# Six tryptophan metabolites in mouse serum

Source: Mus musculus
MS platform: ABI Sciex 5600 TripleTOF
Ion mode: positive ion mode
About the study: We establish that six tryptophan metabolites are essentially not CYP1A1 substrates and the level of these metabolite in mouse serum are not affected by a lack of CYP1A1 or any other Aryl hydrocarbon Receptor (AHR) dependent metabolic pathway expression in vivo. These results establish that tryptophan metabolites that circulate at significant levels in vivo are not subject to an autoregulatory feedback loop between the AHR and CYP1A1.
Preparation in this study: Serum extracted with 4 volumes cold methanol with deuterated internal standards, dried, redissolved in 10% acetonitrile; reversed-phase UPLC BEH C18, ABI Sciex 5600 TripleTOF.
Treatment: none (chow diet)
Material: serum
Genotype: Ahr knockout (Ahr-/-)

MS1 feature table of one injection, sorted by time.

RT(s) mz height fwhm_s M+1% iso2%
917 607.5643 3.3e2 31 - -
920 748.6105 8.1e2 18 - -
920 674.4379 7.8e2 16 56 -
920 770.5682 6.6e2 26 - -
920 347.2578 5.2e2 13 - -
920 375.2499 5.0e2 13 - -
920 661.4776 4.5e2 39 - -
920 413.2696 4.4e2 39 - -
920 829.0796 3.2e2 18 - -
920 862.5497 2.9e2 39 - -
922 943.7174 7.5e2 13 - -
922 628.4088 6.9e2 23 59 -
922 504.3247 5.5e2 49 - -
922 804.5510 3.0e2 21 - -
925 209.1895 1.2e3 21 - -
925 341.3049 6.4e2 16 - -
927 646.2768 1.1e3 10 - -
927 701.4563 6.9e2 23 66 -
927 871.8875 4.9e2 26 - -
927 766.6517 4.6e2 41 - -
927 735.4900 3.1e2 36 - -
930 737.4415 1.2e3 8 70 -
930 606.8959 8.5e2 18 - -
930 397.1834 8.1e2 73 - -
930 687.4002 7.8e2 49 - -
930 678.4644 6.7e2 26 - -
930 743.5778 6.7e2 49 - -
930 603.9154 6.4e2 21 - -
930 718.5692 6.3e2 39 - -
930 783.5755 6.2e2 28 - -
930 637.5542 5.9e2 26 - -
930 795.6100 5.6e2 44 - -
930 604.5317 5.5e2 21 - -
930 792.6276 5.2e2 21 - -
930 363.1807 4.9e2 23 - -
930 926.7137 4.9e2 16 - -
930 243.8843 4.0e2 28 - -
930 812.5496 2.9e2 16 - -
930 226.1803 2.6e2 36 - -
932 692.4518 8.0e2 21 - -
